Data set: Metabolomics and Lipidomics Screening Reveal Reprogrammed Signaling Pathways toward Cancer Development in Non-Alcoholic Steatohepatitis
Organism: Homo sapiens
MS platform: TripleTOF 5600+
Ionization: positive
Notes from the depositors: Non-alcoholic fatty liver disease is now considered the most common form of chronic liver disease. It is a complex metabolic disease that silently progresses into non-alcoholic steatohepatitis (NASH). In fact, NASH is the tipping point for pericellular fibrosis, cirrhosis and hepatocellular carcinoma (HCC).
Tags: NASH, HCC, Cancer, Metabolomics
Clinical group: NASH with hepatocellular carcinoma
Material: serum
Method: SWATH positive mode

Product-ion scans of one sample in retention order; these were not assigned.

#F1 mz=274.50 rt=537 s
strong (>30%): 149.023
medium (5-30%): 239.089 150.026 85.028 205.085 260.183 121.029 179.070 193.085

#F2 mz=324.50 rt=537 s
strong (>30%): 301.128 283.107 304.213 317.123 133.085 241.097 89.059 318.198 307.172 269.145 256.099 284.106 136.074 302.105
medium (5-30%): 242.100 312.138 180.101 305.151

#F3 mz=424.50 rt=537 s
strong (>30%): 412.748 133.086 404.235 89.060 421.255 185.116 413.253 404.737 177.112
medium (5-30%): 415.256 405.231 221.087 393.212 421.172 87.045 407.227 409.201 285.169

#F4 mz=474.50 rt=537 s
strong (>30%): 341.018 445.119 443.284 465.268 133.087 459.283 429.092 453.209 458.282 451.202 446.122 465.209 466.272 447.121 177.115 369.120 89.059 147.067

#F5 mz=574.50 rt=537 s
strong (>30%): 133.085 564.355 569.296 562.341 553.822 570.339 542.282 545.320 89.058 553.252 547.335 555.276 550.787 565.303 560.319 551.252 177.111 551.301

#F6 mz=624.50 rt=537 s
strong (>30%): 608.386 610.188 611.179 612.183 355.068 604.369 613.333 606.340
medium (5-30%): 609.382 614.372 133.085 356.069 613.190 604.717 591.359 221.084 611.304 607.336

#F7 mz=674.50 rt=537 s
strong (>30%): 253.117 663.268 120.079 663.769 611.246 652.407 664.269 610.747 497.197
medium (5-30%): 654.753 654.261 133.084 254.119 669.302 382.173 657.365 653.406 177.110

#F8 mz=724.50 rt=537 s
strong (>30%): 717.362 718.367
medium (5-30%): 719.378 701.390 713.335 720.393 133.085 702.393 701.218
weak (<5%): 714.334 177.112 712.205

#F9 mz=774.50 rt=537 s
strong (>30%): 761.391 762.397
medium (5-30%): 763.406 757.359 758.362 764.413
weak (<5%): 759.363 765.433

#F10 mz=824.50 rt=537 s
strong (>30%): 801.385 802.392
medium (5-30%): 803.388 807.463 808.474 804.396 797.736 821.505 809.493 797.988
weak (<5%): 798.492 798.235 793.490 801.240 816.498 807.985 797.489 812.465

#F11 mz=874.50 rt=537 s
strong (>30%): 857.328 853.513 868.500 853.281 858.334 852.519 863.527 872.532 863.187
medium (5-30%): 859.315 853.025 850.522 859.509 871.534 853.777 868.102 849.529 870.525

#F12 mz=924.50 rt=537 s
strong (>30%): 915.554 910.233 905.551 915.233 917.544 909.563 908.813 900.544 914.555 911.537 907.513 906.059 909.061 902.545 919.554 913.557 908.561 914.892

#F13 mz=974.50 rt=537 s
strong (>30%): 971.367 972.366
medium (5-30%): 952.577 951.913 952.250 962.582 950.563 957.559 946.911 951.480 961.587 947.574 952.920 956.585 958.555 946.577 960.574 953.244

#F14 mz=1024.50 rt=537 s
strong (>30%): 1018.590 1014.509 1019.600 1001.588 1002.596 1010.305 1022.905 1021.277 1021.939 1021.599 1011.288 1020.621 1003.583 989.617 989.278 1009.334 1020.965 1015.274

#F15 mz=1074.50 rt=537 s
strong (>30%): 1067.573 1062.630 1068.584 1063.625 1053.511 1063.265 1053.267 1063.525 1053.017
medium (5-30%): 1064.622 1069.594 1062.988 1054.593 1053.760 1064.279 1064.003 1059.414 1057.617

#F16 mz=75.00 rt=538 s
strong (>30%): 59.052
medium (5-30%): 61.038 69.043 52.999 60.046 60.079 58.064 72.081 53.038

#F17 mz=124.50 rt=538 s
strong (>30%): 118.085 58.064
medium (5-30%): 59.071 59.049 73.065 121.026 65.037 84.077 70.064 55.053 119.089 93.058 72.081 114.068 120.079 104.105 107.071 91.054

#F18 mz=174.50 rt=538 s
strong (>30%): 162.114 162.056 91.055 135.043 149.025 120.081 130.074 134.061 103.041
medium (5-30%): 163.043 118.083 105.070 70.065 170.104 135.103 93.061 106.066 115.055

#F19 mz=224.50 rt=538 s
strong (>30%): 193.088 179.069 205.161 159.078 149.024 188.071 165.053
medium (5-30%): 141.007 206.163 221.083 146.059 220.183 201.049 91.052 219.058 93.067 201.102 120.081

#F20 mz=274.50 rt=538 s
strong (>30%): 149.024
medium (5-30%): 239.093 260.182 150.027 205.087 85.029 193.085 272.189 201.111

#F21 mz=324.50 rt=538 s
strong (>30%): 301.121 283.107 241.095 133.085 304.206 318.189 89.058 302.123 291.040
medium (5-30%): 180.100 305.150 120.079 227.117 226.074 307.160 85.028 307.114 213.100

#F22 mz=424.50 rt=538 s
strong (>30%): 404.233 412.745 133.084 421.258 413.248 404.734 89.058 177.110
medium (5-30%): 415.249 405.237 409.188 399.255 407.207 421.757 263.149 155.068 401.194 413.753

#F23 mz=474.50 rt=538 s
strong (>30%): 341.016 443.284 445.117 465.262 446.127 133.085 429.087 453.207 457.258 447.126 89.058 342.020 451.187 177.111
medium (5-30%): 207.029 147.065 221.082 461.302

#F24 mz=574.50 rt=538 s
strong (>30%): 564.349 569.295 542.273 133.083 553.825 567.328 562.339 572.362 89.058 553.244 550.789 545.311 560.317 177.110 566.342 542.780
medium (5-30%): 547.331 565.352

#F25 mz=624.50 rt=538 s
strong (>30%): 608.380 610.176 611.186 355.069 612.183 604.363 613.334 609.384
medium (5-30%): 606.845 587.331 591.356 606.335 221.083 133.086 611.294 356.067 614.305 618.363

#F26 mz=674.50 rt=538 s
strong (>30%): 253.117 120.079 663.267 663.768 610.746 611.246 664.272 652.408
medium (5-30%): 497.200 657.356 611.751 654.760 133.083 654.264 669.309 382.170 664.773 653.407

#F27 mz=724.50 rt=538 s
strong (>30%): 717.366
medium (5-30%): 718.373 719.374 701.393 713.332 720.387 702.388 701.222
weak (<5%): 714.339 133.086

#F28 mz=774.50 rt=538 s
strong (>30%): 761.388 762.390
medium (5-30%): 763.401 757.358 764.413 758.356
weak (<5%): 759.362 769.968

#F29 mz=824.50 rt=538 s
strong (>30%): 801.387 802.391
medium (5-30%): 807.459 803.387 808.462 804.378 809.466 821.497 801.240
weak (<5%): 822.501 810.475 797.989 797.488 800.988 822.231 803.241 807.219

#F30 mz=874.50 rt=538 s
strong (>30%): 857.326 868.496 858.333 853.784 872.532 853.529 874.497 853.271 869.518 862.516 853.022
medium (5-30%): 854.514 863.528 858.526 859.230 867.531 864.525 871.536

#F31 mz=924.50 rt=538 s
strong (>30%): 915.560 910.225 909.894 909.243 915.226 909.554 919.549 912.552 913.556 910.533 922.555 917.547 905.564 920.065 914.554 904.545 903.552 911.545

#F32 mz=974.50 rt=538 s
strong (>30%): 971.375 972.368 952.249
medium (5-30%): 957.568 951.921 956.917 957.270 966.582 952.589 961.581 954.572 946.920 957.893 956.575 951.247 951.582 960.559 967.554

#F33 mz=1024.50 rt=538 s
strong (>30%): 1018.587 1021.609 1020.617 1019.603 1001.565 989.264 1020.954 1002.587 989.605 1015.001 1011.953 1002.263 1009.254 1014.548 1011.279 993.945 1015.505 997.599

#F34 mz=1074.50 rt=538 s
strong (>30%): 1067.581 1062.622 1068.581 1063.630 1071.429 1053.512 1053.263
medium (5-30%): 1069.571 1053.007 1064.010 1063.521 1063.266 1058.970 1054.290 1063.007 1053.770 1072.439 1070.610

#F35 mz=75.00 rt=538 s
strong (>30%): 59.049
medium (5-30%): 69.044 61.036 60.047 53.001 72.045 58.030 58.065 55.057
weak (<5%): 72.077 65.040 70.060 69.074 50.015

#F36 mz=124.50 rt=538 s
strong (>30%): 118.087 58.066
medium (5-30%): 59.073 65.040 59.051 70.066 119.089 73.065 72.080 79.054 122.095 84.082 121.031 107.072 77.040
weak (<5%): 55.054 91.055 84.046

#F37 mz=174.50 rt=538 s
strong (>30%): 162.055 162.113 135.043 91.055 149.025 163.043
medium (5-30%): 134.061 103.040 107.051 117.065 155.099 73.066 84.961 164.069 120.082 84.083 70.065 133.065

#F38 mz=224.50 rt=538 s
strong (>30%): 193.085 179.070 149.023 205.157 219.055 188.071 165.055 201.104 159.065 221.079
medium (5-30%): 220.183 130.064 93.070 217.105 91.054 222.110 77.038 146.061

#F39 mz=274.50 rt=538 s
strong (>30%): 149.024
medium (5-30%): 150.027 239.091 260.187 205.085 85.029 193.087 272.185

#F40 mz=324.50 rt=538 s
strong (>30%): 301.125 283.113 241.100 133.085 304.213 256.098 302.103 255.119 317.151 177.116
medium (5-30%): 180.102 318.198 311.183 229.107 197.928 112.897 319.122 262.185

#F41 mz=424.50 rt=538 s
strong (>30%): 404.235 412.747 133.086 413.246 89.060 421.255 404.736 177.112
medium (5-30%): 405.240 400.230 87.044 263.145 409.178 283.175 415.252 221.130 399.263 175.096

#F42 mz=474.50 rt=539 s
strong (>30%): 465.265 443.284 445.121 341.022 133.085 429.092 466.275 221.086 281.055 465.157 459.284 457.263 147.065
medium (5-30%): 342.022 89.058 453.209 459.182 177.114

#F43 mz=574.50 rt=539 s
strong (>30%): 564.362 569.314 562.342 133.086 553.830 545.315 89.059 542.281 567.333 177.111 565.360 547.334 554.324 562.849 565.271 561.256 550.801 551.289

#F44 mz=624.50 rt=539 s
strong (>30%): 610.184 355.071 611.184 608.387 604.344 612.182 609.306 614.363 133.087 606.343 610.352
medium (5-30%): 605.323 356.072 620.358 613.381 591.360 221.084 618.374

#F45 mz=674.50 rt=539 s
strong (>30%): 663.267 120.080 253.117 663.768 611.242 610.744 664.272 652.408
medium (5-30%): 497.198 654.761 254.121 654.260 669.307 611.745 133.084 664.767 382.169 657.366

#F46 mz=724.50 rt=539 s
strong (>30%): 717.366 718.369
medium (5-30%): 719.374 701.396 713.337 720.383 702.394 133.084 701.221 714.331 177.111 703.404
weak (<5%): 712.215

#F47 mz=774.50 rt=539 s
strong (>30%): 761.395 762.395
medium (5-30%): 763.411 757.364 758.366 764.408 759.365

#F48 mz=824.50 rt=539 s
strong (>30%): 801.386 802.393
medium (5-30%): 807.461 803.392 808.473 804.401 821.497
weak (<5%): 809.473 810.461 797.990 822.492 797.486 821.249 797.742 822.010 814.494

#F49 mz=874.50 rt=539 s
strong (>30%): 857.325 853.527 863.525 853.777 852.525 858.335 864.524 872.532
medium (5-30%): 859.320 868.514 853.284 854.521 869.519 870.529 853.033 861.510 862.526 854.028

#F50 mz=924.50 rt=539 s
strong (>30%): 919.554 915.561 909.555 908.539 909.902 910.237 912.546 913.549 914.546 917.228 915.232 905.566 916.548 906.549 906.071 904.221 915.898 902.540

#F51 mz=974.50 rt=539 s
strong (>30%): 971.377 972.364
medium (5-30%): 957.560 953.286 964.441 952.253 952.573 970.574 951.472 961.584 950.568 951.908 962.543 953.577 967.252 956.565 968.238 965.450

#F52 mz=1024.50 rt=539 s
strong (>30%): 1018.599 1015.010 989.612 1014.487 989.265 1015.526 989.951 1015.266 1010.290 1011.631 1016.291 1001.588 1017.614 1020.965 1010.616 988.929 1006.584 1012.581

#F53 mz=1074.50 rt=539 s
strong (>30%): 1067.583 1062.626 1068.603 1063.279 1071.426 1063.631 1053.264 1053.518 1069.602
medium (5-30%): 1064.275 1063.533 1045.610 1063.018 1072.445 1063.769 1055.519 1064.645 1057.650

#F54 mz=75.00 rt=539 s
strong (>30%): 59.052
medium (5-30%): 61.035 69.046 53.003 60.047 60.080 56.053
weak (<5%): 53.039 55.055

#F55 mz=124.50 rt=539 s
strong (>30%): 118.088 58.066
medium (5-30%): 59.073 70.065 72.082 73.065 119.091 65.041 59.051 121.029 84.084 91.055 117.069 56.050 84.045 79.055 114.091 122.098

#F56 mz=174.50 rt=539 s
strong (>30%): 162.054 162.113 91.055 135.045 163.044
medium (5-30%): 149.025 170.094 70.065 130.080 134.059 158.100 161.097 73.064 135.097 128.062 84.958 77.040 93.066

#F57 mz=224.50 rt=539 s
strong (>30%): 193.086 149.023 179.072 205.158 219.057 188.071 165.054 130.065 146.063
medium (5-30%): 220.182 93.070 222.116 201.048 217.107 141.009 118.065 221.082 159.066

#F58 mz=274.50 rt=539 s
strong (>30%): 149.022
medium (5-30%): 150.025 239.089 205.086 193.084 260.183

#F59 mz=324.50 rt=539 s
strong (>30%): 301.131 283.110 304.215 241.098 317.125 89.059 133.084 180.102 319.137 85.027 255.115 305.210 201.087 302.155 164.071 305.149 221.085
medium (5-30%): 120.081

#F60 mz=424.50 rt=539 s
strong (>30%): 404.234 133.087 412.748 89.060 421.253 413.248
medium (5-30%): 404.734 415.264 177.114 87.044 395.231 69.033 303.171 401.189 305.149 399.262 413.748 409.182

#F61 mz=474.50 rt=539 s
strong (>30%): 443.285 465.266 341.016 445.120 133.084 429.087 446.123 207.032 447.123 147.064 462.171 460.308 459.268 453.208 221.082 457.267 466.269 444.290

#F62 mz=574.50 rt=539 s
strong (>30%): 553.829 564.359 562.344 569.308 133.086 545.318 554.333 553.277 545.821 561.262 543.299 555.293 542.280 567.337 560.325 89.059 551.290 565.357

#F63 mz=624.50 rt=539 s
strong (>30%): 608.387 610.185 611.188 355.068 612.185 613.367 604.359 606.346
medium (5-30%): 613.183 591.360 356.073 605.279 604.316 614.374 617.317 609.306 133.086 605.361

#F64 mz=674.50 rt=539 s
strong (>30%): 663.271 663.772 253.121 120.082 611.250 664.274 610.749 652.413
medium (5-30%): 654.760 654.267 497.201 669.305 133.087 382.175 655.266 664.773 653.416 657.373

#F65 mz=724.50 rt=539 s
strong (>30%): 717.371 718.376
medium (5-30%): 719.386 701.398 713.342 702.406 720.393 714.335 133.087 177.113 698.780
weak (<5%): 704.225 721.396

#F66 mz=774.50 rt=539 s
strong (>30%): 761.397 762.402
medium (5-30%): 763.409 757.365 764.409 758.374 759.362

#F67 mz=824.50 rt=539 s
strong (>30%): 801.393 824.490 802.395
medium (5-30%): 807.464 803.392 808.473 821.506 810.492 804.391 809.473 822.497
weak (<5%): 801.245 814.495 815.500 804.494 797.498 814.253 813.486

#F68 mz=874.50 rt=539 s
strong (>30%): 857.326 853.272 853.524 868.501 853.027 869.499 858.327 853.779 863.528 872.534 856.016 867.526 858.522 868.779
medium (5-30%): 872.211 852.509 870.508 868.118

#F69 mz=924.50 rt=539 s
strong (>30%): 909.555 912.540 917.536 915.556 913.556 910.549 905.555 906.538 919.561 917.299 920.545 908.807 919.270 914.554 914.899 910.229 908.543 901.542

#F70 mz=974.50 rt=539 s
strong (>30%): 971.380 972.366
medium (5-30%): 952.262 952.576 958.566 956.565 966.568 959.570 957.567 964.447 946.583 951.479 961.584 952.928 951.918 951.551 967.862 965.504

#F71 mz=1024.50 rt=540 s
strong (>30%): 1018.582 1019.593 1014.993 1009.329 1010.299 1020.604 1002.587 1001.582 1003.953 1011.951 1011.281 1003.618 1015.498 1011.615 1016.960 1016.623 1001.923 1020.971

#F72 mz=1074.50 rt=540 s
strong (>30%): 1067.595 1068.584 1071.433 1062.633 1063.617 1053.276 1069.600 1072.423
medium (5-30%): 1063.279 1053.524 1064.019 1063.029 1053.026 1063.784 1058.369 1052.764 1064.637 1053.782

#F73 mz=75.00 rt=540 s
strong (>30%): 59.051
medium (5-30%): 69.044 61.040 55.054 60.051 72.078 53.039 53.002 60.081
weak (<5%): 67.047

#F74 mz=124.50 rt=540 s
strong (>30%): 118.085 58.064
medium (5-30%): 59.071 73.064 70.065 119.085 121.026 65.038 72.080 59.049 91.054 122.094 109.065 117.063 61.038 84.079 77.037 116.071
